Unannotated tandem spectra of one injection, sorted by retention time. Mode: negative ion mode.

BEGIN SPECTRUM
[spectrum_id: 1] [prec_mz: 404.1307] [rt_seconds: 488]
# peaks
158.9250|100
78.9590|95
111.0193|40
128.0375|31
112.0224|24
273.9601|17
385.9813|16
272.9609|15
146.0445|12
306.0211|10
96.9717|6
239.0622|6
324.0307|5
176.9343|5
160.9276|4
257.0807|4
193.9951|4
159.9291|4
174.9846|3
END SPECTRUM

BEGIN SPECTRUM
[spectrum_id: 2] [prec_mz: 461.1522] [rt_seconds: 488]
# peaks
158.9250|100
78.9628|57
128.0312|46
111.0208|22
185.0568|21
146.0411|19
306.0187|19
425.1274|19
112.0254|15
272.9516|15
239.0687|12
346.1222|12
385.9785|12
96.9676|8
217.0800|8
273.9554|8
314.0968|8
314.1168|8
332.1163|8
362.8248|8
363.0309|8
403.9896|8
END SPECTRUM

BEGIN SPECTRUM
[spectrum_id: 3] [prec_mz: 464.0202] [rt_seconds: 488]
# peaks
96.9745|100
143.0510|100
158.9250|100
185.0568|100
384.9854|100
78.9553|50
128.0312|50
166.9762|50
176.9399|50
190.0154|50
254.0057|50
287.9825|50
291.9712|50
306.0162|50
314.0993|50
384.9716|50
385.9785|50
403.9867|50
461.1535|50
END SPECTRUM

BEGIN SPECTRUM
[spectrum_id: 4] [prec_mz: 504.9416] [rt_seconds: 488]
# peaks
406.9661|100
158.9214|57
408.0156|29
176.9380|26
294.9439|19
272.9609|15
78.9603|15
426.0173|11
384.9854|10
486.9259|10
306.0801|8
402.9932|8
254.0840|6
272.9423|6
407.1022|6
426.0376|6
486.9166|6
96.9704|4
125.0344|4
128.0327|4
143.0409|4
160.0127|4
END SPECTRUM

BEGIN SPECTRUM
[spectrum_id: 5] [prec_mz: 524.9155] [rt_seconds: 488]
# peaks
506.8993|100
272.0887|25
96.9565|17
306.0752|17
354.0910|17
524.9086|17
96.9662|8
128.0296|8
158.9161|8
160.0038|8
171.0755|8
176.9287|8
209.0018|8
267.0663|8
298.8541|8
304.0627|8
323.0273|8
340.8202|8
345.0303|8
376.8624|8
386.0503|8
394.8489|8
END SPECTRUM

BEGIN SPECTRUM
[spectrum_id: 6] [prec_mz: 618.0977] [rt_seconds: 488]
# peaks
618.1007|100
472.0406|68
520.9147|64
158.9250|26
176.9343|26
377.9980|26
318.8738|20
336.8964|20
454.0389|20
392.0673|13
402.9960|13
433.0589|13
442.0174|13
502.8927|13
600.0995|13
96.9551|7
155.0483|7
280.0098|7
304.0554|7
304.9700|7
307.9932|7
321.0807|7
END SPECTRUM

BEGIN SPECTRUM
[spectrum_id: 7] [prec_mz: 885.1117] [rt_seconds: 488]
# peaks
885.1098|100
408.0156|7
377.9980|3
426.0115|2
482.9652|2
538.0439|2
798.0688|2
371.0394|1
482.9374|1
505.9760|1
618.0762|1
618.1321|1
618.1566|1
689.0095|1
750.0251|1
798.1284|1
805.1343|1
867.0682|1
868.0946|1
882.3112|1
END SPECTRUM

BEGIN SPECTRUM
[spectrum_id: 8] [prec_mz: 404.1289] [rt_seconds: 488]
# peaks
158.9249|100
78.9577|78
111.0207|32
128.0327|27
273.9599|23
112.0223|21
272.9538|15
146.0461|14
385.9865|13
306.0160|12
96.9717|9
324.0305|7
239.0664|6
160.9310|5
159.9326|4
257.0783|3
END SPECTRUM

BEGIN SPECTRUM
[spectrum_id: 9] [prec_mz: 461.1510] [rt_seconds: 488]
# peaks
128.0343|100
185.0605|77
158.9302|73
78.9602|46
111.0178|22
146.0478|22
461.1532|22
273.9622|18
404.0006|18
96.9758|13
112.0238|13
272.9607|13
332.0982|13
385.9921|13
403.9836|13
425.1271|13
443.1345|13
141.0663|9
213.0842|9
239.0685|9
243.0346|9
290.9635|9
END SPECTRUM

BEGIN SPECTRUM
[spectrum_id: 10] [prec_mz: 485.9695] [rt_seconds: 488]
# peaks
158.9213|100
96.9703|33
160.9328|33
184.9840|33
78.9565|25
385.9893|25
388.0016|25
176.9435|17
185.0509|17
240.8948|17
300.0478|17
405.9772|17
405.9970|17
443.1463|17
462.0981|17
96.9592|8
128.0358|8
147.9747|8
178.9284|8
198.9959|8
239.0685|8
272.9584|8
END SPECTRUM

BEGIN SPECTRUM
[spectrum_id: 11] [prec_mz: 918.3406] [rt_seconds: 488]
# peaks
918.3273|100
664.1132|9
664.1566|3
665.1021|3
915.4426|3
335.0598|2
397.0211|2
746.2812|2
843.2807|2
915.4171|2
END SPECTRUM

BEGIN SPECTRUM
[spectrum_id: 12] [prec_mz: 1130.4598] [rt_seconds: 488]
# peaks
1130.4576|100
918.3486|6
918.3188|5
919.3112|5
1126.8746|3
918.2634|2
918.3912|2
271.1067|1
620.2121|1
664.1023|1
664.1349|1
918.3699|1
END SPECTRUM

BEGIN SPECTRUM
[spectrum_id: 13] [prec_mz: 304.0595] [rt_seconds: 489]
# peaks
78.9640|100
74.0255|50
102.0070|50
128.0374|50
END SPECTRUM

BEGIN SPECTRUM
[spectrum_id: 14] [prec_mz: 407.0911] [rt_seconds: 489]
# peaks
78.9565|100
96.9675|80
407.0878|80
294.0491|60
294.0612|60
113.0329|40
131.0472|40
211.0033|40
111.0178|20
128.0311|20
132.0254|20
158.9284|20
176.9285|20
179.0431|20
210.0532|20
212.0251|20
228.0615|20
232.9725|20
236.8987|20
END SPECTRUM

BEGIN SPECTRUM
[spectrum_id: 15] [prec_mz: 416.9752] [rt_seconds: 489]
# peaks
176.9323|100
78.9602|65
96.9689|56
158.9213|15
111.0193|6
278.8610|6
282.9564|6
300.8491|6
318.8510|6
318.9915|6
319.0443|6
362.9396|6
407.0934|6
110.9837|3
127.0425|3
156.9383|3
168.9848|3
174.9827|3
221.0605|3
232.9704|3
262.9078|3
282.9706|3
END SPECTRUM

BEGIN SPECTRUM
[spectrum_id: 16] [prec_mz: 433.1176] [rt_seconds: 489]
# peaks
96.9731|100
176.9416|100
78.9627|75
132.0319|75
202.0781|75
236.9030|75
283.0486|75
282.0731|50
282.0920|50
299.0920|50
312.9447|50
415.1075|50
128.0263|25
146.0461|25
152.9922|25
158.9231|25
171.0368|25
184.0678|25
185.0605|25
188.0564|25
199.0673|25
236.8793|25
END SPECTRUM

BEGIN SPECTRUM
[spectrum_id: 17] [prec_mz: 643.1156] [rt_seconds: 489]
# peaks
338.0500|100
272.0909|72
402.9901|59
304.0625|28
643.1094|18
306.0750|16
370.0222|12
158.9266|9
176.9323|9
111.0193|7
254.0883|7
305.0213|7
143.0543|5
272.9538|5
273.0907|5
305.0508|5
323.0221|5
339.0479|5
352.9547|5
384.9879|5
531.0751|5
576.9984|5
END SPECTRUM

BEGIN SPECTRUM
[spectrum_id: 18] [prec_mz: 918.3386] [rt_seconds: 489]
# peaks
918.3401|100
620.0197|10
272.9491|3
338.0448|3
602.0145|3
621.0277|3
408.0012|1
469.3881|1
505.9725|1
601.9662|1
742.1949|1
742.2676|1
746.2658|1
915.4171|1
915.4468|1
END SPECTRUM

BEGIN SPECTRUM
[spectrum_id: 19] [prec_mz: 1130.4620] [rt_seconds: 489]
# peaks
1130.4529|100
620.0057|5
918.3145|5
919.3240|4
1126.9125|4
482.9556|2
620.7791|2
825.0673|2
918.4039|2
919.3453|2
947.9995|2
1112.4263|2
1127.9646|2
END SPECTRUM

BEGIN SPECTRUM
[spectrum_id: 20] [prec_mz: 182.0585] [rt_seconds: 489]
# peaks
78.9615|100
END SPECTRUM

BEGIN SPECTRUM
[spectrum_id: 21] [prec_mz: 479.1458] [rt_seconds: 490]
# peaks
128.0327|100
350.1015|61
221.0563|53
263.0672|30
215.0640|24
332.0905|24
96.9717|18
134.0220|18
171.0735|18
176.9323|18
194.9473|18
245.0541|18
127.0900|12
211.0686|12
332.1032|12
344.1041|12
78.9627|6
86.0185|6
120.0139|6
158.9301|6
197.0640|6
227.0398|6
END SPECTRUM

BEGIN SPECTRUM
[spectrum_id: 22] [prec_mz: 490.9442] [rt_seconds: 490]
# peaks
490.9429|100
78.9615|58
128.0295|39
264.8845|39
350.1042|39
378.9134|39
96.9703|19
158.9213|19
171.0845|19
185.0490|19
197.0601|19
211.0727|19
215.0598|19
221.0521|19
239.0707|19
263.0490|19
272.0862|19
282.0990|19
323.0246|19
337.1411|19
344.0963|19
346.0513|19
END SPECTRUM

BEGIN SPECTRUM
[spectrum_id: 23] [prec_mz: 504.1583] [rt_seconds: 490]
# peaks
406.9743|100
128.0374|56
158.9230|56
294.9389|56
78.9615|37
158.9142|37
176.9304|37
256.9048|37
370.1383|37
371.1122|37
384.9795|37
111.0148|19
185.0528|19
243.0434|19
254.0793|19
256.1284|19
328.0570|19
350.0963|19
354.1013|19
354.1331|19
374.8925|19
402.9675|19
END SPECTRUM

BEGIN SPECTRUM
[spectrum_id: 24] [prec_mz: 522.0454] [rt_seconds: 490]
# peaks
408.0125|100
522.0437|89
78.9590|71
254.9469|71
96.9661|36
241.0649|36
272.9491|36
304.0649|36
402.0034|36
425.0894|36
486.1383|36
79.9560|18
158.9195|18
174.9845|18
176.9397|18
192.9864|18
211.0053|18
255.9440|18
272.9630|18
323.0347|18
328.0265|18
328.0570|18
END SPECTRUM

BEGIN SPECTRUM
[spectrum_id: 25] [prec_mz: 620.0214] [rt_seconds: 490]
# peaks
620.0266|100
408.0125|43
272.9607|28
505.9819|20
484.9648|13
426.0112|11
601.9971|10
158.9284|8
540.0564|8
487.9648|6
522.0373|6
176.9379|5
290.9610|5
352.9230|5
174.9845|4
402.9957|4
78.9602|3
96.9689|3
134.0464|3
192.9962|3
254.9379|3
272.0862|3
END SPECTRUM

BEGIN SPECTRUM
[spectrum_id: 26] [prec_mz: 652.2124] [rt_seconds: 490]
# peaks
652.2136|100
620.0195|31
408.0096|28
128.0311|15
634.1928|15
78.9590|10
128.0406|10
272.9560|10
275.0797|10
386.1190|10
404.1361|10
484.9710|10
522.0501|10
536.1125|10
554.1128|10
572.1415|10
601.9833|10
634.2141|10
158.9213|5
176.9304|5
281.0145|5
290.9682|5
END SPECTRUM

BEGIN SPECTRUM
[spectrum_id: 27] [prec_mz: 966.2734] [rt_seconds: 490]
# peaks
966.2789|100
652.2029|4
707.2189|4
767.2389|4
963.2500|3
96.9661|2
749.2397|2
948.2632|2
176.9304|1
323.0978|1
408.0210|1
482.9494|1
619.9985|1
620.0266|1
652.0845|1
665.2143|1
767.1960|1
768.2512|1
949.2631|1
963.1933|1
END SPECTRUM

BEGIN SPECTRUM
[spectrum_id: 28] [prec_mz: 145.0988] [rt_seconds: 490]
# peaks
78.9615|100
END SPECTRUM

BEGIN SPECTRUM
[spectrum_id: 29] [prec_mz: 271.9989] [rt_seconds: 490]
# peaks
78.9577|100
96.9703|87
171.0055|10
128.0390|7
62.9703|3
END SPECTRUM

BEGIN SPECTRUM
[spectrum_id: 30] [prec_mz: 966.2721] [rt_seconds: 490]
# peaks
966.2701|100
606.0687|5
767.2466|5
633.1317|2
749.2243|1
384.9933|1
665.2180|1
707.2077|1
707.2376|1
948.2589|1
96.9606|1
282.0330|1
300.0477|1
328.0570|1
605.2042|1
607.0827|1
634.1221|1
767.2817|1
767.3011|1
865.2355|1
948.2243|1
963.2325|1
END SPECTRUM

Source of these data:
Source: Homo sapiens
Mass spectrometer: ABI Sciex 6600 TripleTOF
Material: Cultured cells
Genotype: circLARP2 knockout
Strain: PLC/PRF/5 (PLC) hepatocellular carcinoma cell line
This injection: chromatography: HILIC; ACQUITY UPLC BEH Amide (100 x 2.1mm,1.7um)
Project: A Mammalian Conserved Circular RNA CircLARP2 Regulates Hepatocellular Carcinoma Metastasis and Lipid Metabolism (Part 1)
